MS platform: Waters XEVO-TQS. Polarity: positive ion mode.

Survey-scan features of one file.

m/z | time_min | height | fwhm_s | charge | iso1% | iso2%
514.485 | 15.52 | 2.1e6 | 19 | - | - | -
514.101 | 15.52 | 2.0e6 | 19 | - | - | -
763.081 | 15.52 | 2.0e6 | 13 | - | - | -
513.909 | 15.52 | 1.9e6 | 28 | - | - | -
368.169 | 15.52 | 1.7e6 | 28 | - | - | -
514.357 | 15.52 | 1.6e6 | 38 | - | - | -
762.825 | 15.52 | 1.4e6 | 13 | - | - | -
368.233 | 15.52 | 1.2e6 | 44 | - | - | -
513.845 | 15.52 | 1.1e6 | 25 | - | - | -
782.283 | 15.52 | 9.6e5 | 19 | - | - | -
514.037 | 15.58 | 3.1e6 | 22 | - | - | -
514.421 | 15.58 | 2.5e6 | 16 | - | - | -
763.465 | 15.58 | 1.7e6 | 16 | - | - | -
762.889 | 15.58 | 1.6e6 | 16 | - | - | -
762.953 | 15.58 | 1.5e6 | 13 | - | - | -
513.781 | 15.58 | 1.4e6 | 22 | - | - | -
368.105 | 15.63 | 1.4e6 | 44 | - | - | -
367.977 | 15.63 | 1.2e6 | 22 | - | - | -
341.671 | 15.63 | 9.0e5 | 16 | - | - | -
279.074 | 15.68 | 1.3e6 | 38 | - | - | -
782.347 | 15.68 | 1.3e6 | 19 | - | - | -
759.689 | 15.74 | 1.5e6 | 22 | - | - | -
513.717 | 15.74 | 1.5e6 | 32 | - | - | -
421.486 | 15.74 | 1.0e6 | 25 | - | - | -
395.180 | 15.79 | 1.2e6 | 19 | - | - | -
422.318 | 15.79 | 8.8e5 | 25 | - | - | -
356.777 | 15.84 | 1.8e6 | 35 | - | - | -
368.041 | 15.84 | 1.7e6 | 32 | - | - | -
831.887 | 15.84 | 1.4e6 | 32 | - | - | -
334.439 | 15.89 | 1.6e6 | 28 | - | - | -
803.916 | 15.95 | 1.3e6 | 25 | - | - | -
808.525 | 15.95 | 9.9e5 | 19 | - | - | -
804.236 | 16.00 | 2.6e6 | 19 | - | - | -
356.905 | 16.00 | 1.8e6 | 32 | - | - | -
356.393 | 16.00 | 1.3e6 | 25 | - | - | -
551.288 | 16.05 | 1.3e6 | 13 | - | - | -
356.457 | 16.10 | 1.8e6 | 32 | - | - | -
804.044 | 16.10 | 1.3e6 | 32 | - | - | -
267.553 | 16.16 | 2.5e6 | 82 | - | - | -
550.136 | 16.16 | 2.4e6 | 28 | - | - | -
270.050 | 16.16 | 2.3e6 | 25 | - | - | -
358.185 | 16.16 | 1.5e6 | 32 | - | - | -
550.200 | 16.21 | 3.4e6 | 19 | - | - | -
550.072 | 16.21 | 3.0e6 | 25 | - | - | -
356.841 | 16.21 | 1.9e6 | 47 | - | - | -
267.425 | 16.21 | 1.3e6 | 47 | - | - | -
178.650 | 16.26 | 5.6e6 | 13 | - | - | -
161.945 | 16.26 | 3.3e6 | 9 | - | - | -
358.377 | 16.26 | 3.2e6 | 47 | - | - | -
161.561 | 16.26 | 2.5e6 | 16 | - | - | -
269.474 | 16.26 | 2.1e6 | 19 | - | - | -
179.226 | 16.32 | 4.0e6 | 38 | - | - | -
179.162 | 16.32 | 3.9e6 | 25 | - | - | -
358.825 | 16.37 | 4.4e6 | 142 | - | - | -
796.492 | 16.37 | 3.7e6 | 16 | - | - | -
796.108 | 16.37 | 3.6e6 | 22 | - | - | -
162.073 | 16.37 | 3.0e6 | 16 | - | - | -
824.334 | 16.42 | 6.2e6 | 28 | - | - | -
810.381 | 16.42 | 6.1e6 | 19 | - | - | -
824.398 | 16.42 | 5.4e6 | 28 | - | - | -
824.590 | 16.42 | 5.2e6 | 19 | - | - | -
810.573 | 16.42 | 4.8e6 | 22 | - | - | -
810.317 | 16.42 | 4.6e6 | 28 | - | - | -
823.950 | 16.42 | 4.6e6 | 19 | - | - | -
824.014 | 16.42 | 4.5e6 | 16 | - | - | -
824.654 | 16.42 | 4.5e6 | 13 | - | - | -
810.445 | 16.42 | 4.4e6 | 22 | - | - | -
796.364 | 16.42 | 4.2e6 | 22 | - | - | -
796.172 | 16.42 | 4.2e6 | 22 | - | - | -
796.236 | 16.42 | 4.2e6 | 25 | - | - | -
809.869 | 16.42 | 4.0e6 | 32 | - | - | -
822.030 | 16.42 | 3.9e6 | 32 | - | - | -
338.023 | 16.42 | 3.6e6 | 32 | - | - | -
796.300 | 16.42 | 3.5e6 | 38 | - | - | -
822.094 | 16.42 | 3.5e6 | 16 | - | - | -
821.966 | 16.42 | 3.5e6 | 19 | - | - | -
822.286 | 16.42 | 3.5e6 | 19 | - | - | -
795.916 | 16.42 | 3.5e6 | 16 | - | - | -
810.509 | 16.42 | 3.5e6 | 19 | - | - | -
822.350 | 16.42 | 3.5e6 | 22 | - | - | -
809.805 | 16.42 | 3.4e6 | 28 | - | - | -
795.980 | 16.42 | 3.3e6 | 16 | - | - | -
809.741 | 16.42 | 3.2e6 | 22 | - | - | -
823.822 | 16.42 | 3.1e6 | 16 | - | - | -
811.341 | 16.42 | 3.1e6 | 19 | - | - | -
810.829 | 16.42 | 3.0e6 | 13 | - | - | -
822.478 | 16.42 | 3.0e6 | 19 | - | - | -
825.230 | 16.42 | 2.9e6 | 16 | - | - | -
822.158 | 16.42 | 2.8e6 | 22 | - | - | -
824.462 | 16.47 | 5.9e6 | 22 | - | - | -
336.551 | 16.47 | 5.3e6 | 158 | - | - | -
358.889 | 16.47 | 5.1e6 | 101 | - | - | -
809.933 | 16.47 | 4.9e6 | 13 | - | - | -
358.633 | 16.47 | 4.9e6 | 92 | - | - | -
810.253 | 16.47 | 4.9e6 | 25 | - | - | -
824.078 | 16.47 | 4.8e6 | 22 | - | - | -
824.270 | 16.47 | 4.6e6 | 19 | - | - | -
824.142 | 16.47 | 4.6e6 | 25 | - | - | -
810.061 | 16.47 | 4.5e6 | 16 | - | - | -
810.189 | 16.47 | 4.3e6 | 22 | - | - | -
407.853 | 16.47 | 4.2e6 | 60 | - | - | -
345.512 | 16.47 | 4.2e6 | 19 | - | - | -
824.974 | 16.47 | 4.0e6 | 22 | - | - | -
796.428 | 16.47 | 3.9e6 | 22 | - | - | -
408.045 | 16.47 | 3.7e6 | 41 | - | - | -
551.160 | 16.47 | 3.6e6 | 35 | - | - | -
551.416 | 16.47 | 3.2e6 | 16 | - | - | -
796.044 | 16.47 | 3.2e6 | 22 | - | - | -
435.055 | 16.47 | 3.0e6 | 25 | - | - | -
822.222 | 16.47 | 2.9e6 | 28 | - | - | -
417.005 | 16.47 | 2.9e6 | 19 | - | - | -
550.904 | 16.47 | 2.9e6 | 19 | - | - | -
811.085 | 16.47 | 2.8e6 | 22 | - | - | -
824.910 | 16.47 | 2.8e6 | 22 | - | - | -
549.944 | 16.47 | 2.7e6 | 35 | - | - | -
363.817 | 16.47 | 2.6e6 | 16 | - | - | -
336.871 | 16.53 | 6.7e6 | 212 | - | - | -
336.807 | 16.53 | 6.4e6 | 237 | - | - | -
359.017 | 16.53 | 5.3e6 | 51 | - | - | -
824.206 | 16.53 | 5.2e6 | 25 | - | - | -
810.125 | 16.53 | 5.1e6 | 25 | - | - | -
408.109 | 16.53 | 4.6e6 | 60 | - | - | -
824.526 | 16.53 | 4.5e6 | 25 | - | - | -
407.917 | 16.53 | 4.1e6 | 22 | - | - | -
358.505 | 16.53 | 3.9e6 | 60 | - | - | -
823.886 | 16.53 | 3.8e6 | 28 | - | - | -
408.173 | 16.53 | 3.5e6 | 32 | - | - | -
822.414 | 16.53 | 3.3e6 | 25 | - | - | -
359.145 | 16.53 | 3.1e6 | 57 | - | - | -
154.136 | 16.53 | 3.0e6 | 32 | - | - | -
337.127 | 16.58 | 6.5e6 | 190 | - | - | -
337.063 | 16.58 | 6.3e6 | 117 | - | - | -
336.999 | 16.58 | 6.2e6 | 240 | - | - | -
407.981 | 16.58 | 3.6e6 | 25 | - | - | -
407.789 | 16.58 | 3.4e6 | 25 | - | - | -
336.935 | 16.63 | 7.2e6 | 171 | - | - | -
336.615 | 16.63 | 6.0e6 | 184 | - | - | -
158.233 | 16.63 | 5.6e6 | 108 | - | - | -
358.761 | 16.63 | 4.6e6 | 92 | - | - | -
337.319 | 16.63 | 3.7e6 | 35 | - | - | -
416.877 | 16.63 | 3.2e6 | 22 | - | - | -
408.237 | 16.63 | 2.9e6 | 38 | - | - | -
153.944 | 16.63 | 2.9e6 | 19 | - | - | -
141.015 | 16.63 | 2.8e6 | 35 | - | - | -
432.111 | 16.63 | 2.3e6 | 38 | - | - | -
304.996 | 16.68 | 4.9e6 | 209 | - | - | -
358.697 | 16.68 | 4.6e6 | 108 | - | - | -
97.940 | 16.68 | 4.1e6 | 38 | - | - | -
202.140 | 16.68 | 3.2e6 | 28 | - | - | -
367.977 | 16.68 | 3.2e6 | 32 | - | - | -
200.860 | 16.68 | 3.1e6 | 41 | - | - | -
407.661 | 16.68 | 2.9e6 | 32 | - | - | -
149.144 | 16.68 | 2.8e6 | 19 | - | - | -
337.831 | 16.68 | 2.8e6 | 44 | - | - | -
435.119 | 16.68 | 2.7e6 | 28 | - | - | -
359.209 | 16.68 | 2.7e6 | 41 | - | - | -
122.902 | 16.68 | 2.7e6 | 25 | - | - | -
139.415 | 16.74 | 6.2e6 | 92 | - | - | -
97.684 | 16.74 | 4.1e6 | 22 | - | - | -
180.442 | 16.74 | 4.1e6 | 70 | - | - | -
359.081 | 16.74 | 4.0e6 | 82 | - | - | -
138.519 | 16.74 | 3.6e6 | 73 | - | - | -
337.895 | 16.74 | 3.5e6 | 38 | - | - | -
434.735 | 16.74 | 3.3e6 | 47 | - | - | -
149.080 | 16.74 | 3.0e6 | 38 | - | - | -
110.101 | 16.79 | 3.0e6 | 19 | - | - | -
149.656 | 16.79 | 2.9e6 | 32 | - | - | -
304.868 | 16.84 | 5.8e6 | 218 | - | - | -
336.487 | 16.84 | 5.0e6 | 73 | - | - | -
97.812 | 16.84 | 4.4e6 | 104 | - | - | -
141.719 | 16.84 | 4.3e6 | 66 | - | - | -
98.004 | 16.84 | 4.3e6 | 79 | - | - | -
97.748 | 16.84 | 3.9e6 | 25 | - | - | -
227.870 | 16.84 | 3.6e6 | 16 | - | - | -
183.259 | 16.84 | 3.5e6 | 25 | - | - | -
309.733 | 16.84 | 3.5e6 | 28 | - | - | -
199.900 | 16.84 | 3.1e6 | 28 | - | - | -
385.899 | 16.84 | 2.4e6 | 22 | - | - | -
337.191 | 16.90 | 6.0e6 | 152 | - | - | -
98.132 | 16.90 | 4.6e6 | 123 | - | - | -
145.240 | 16.90 | 4.2e6 | 47 | - | - | -
98.068 | 16.90 | 4.1e6 | 63 | - | - | -
274.978 | 16.90 | 4.0e6 | 41 | - | - | -
147.160 | 16.90 | 3.2e6 | 63 | - | - | -
275.170 | 16.90 | 2.9e6 | 16 | - | - | -
171.226 | 16.90 | 2.8e6 | 16 | - | - | -
358.953 | 16.95 | 5.0e6 | 123 | - | - | -
201.116 | 16.95 | 4.0e6 | 51 | - | - | -
146.584 | 16.95 | 3.8e6 | 41 | - | - | -
198.492 | 16.95 | 3.4e6 | 54 | - | - | -
209.885 | 16.95 | 3.1e6 | 19 | - | - | -
81.106 | 17.00 | 6.2e6 | 117 | - | - | -
336.743 | 17.00 | 5.8e6 | 237 | - | - | -
142.103 | 17.00 | 5.7e6 | 101 | - | - | -
101.844 | 17.00 | 4.5e6 | 28 | - | - | -
353.832 | 17.00 | 3.9e6 | 38 | - | - | -
90.579 | 17.00 | 3.7e6 | 41 | - | - | -
201.756 | 17.00 | 3.6e6 | 89 | - | - | -
101.972 | 17.00 | 3.4e6 | 38 | - | - | -
364.201 | 17.00 | 3.0e6 | 32 | - | - | -
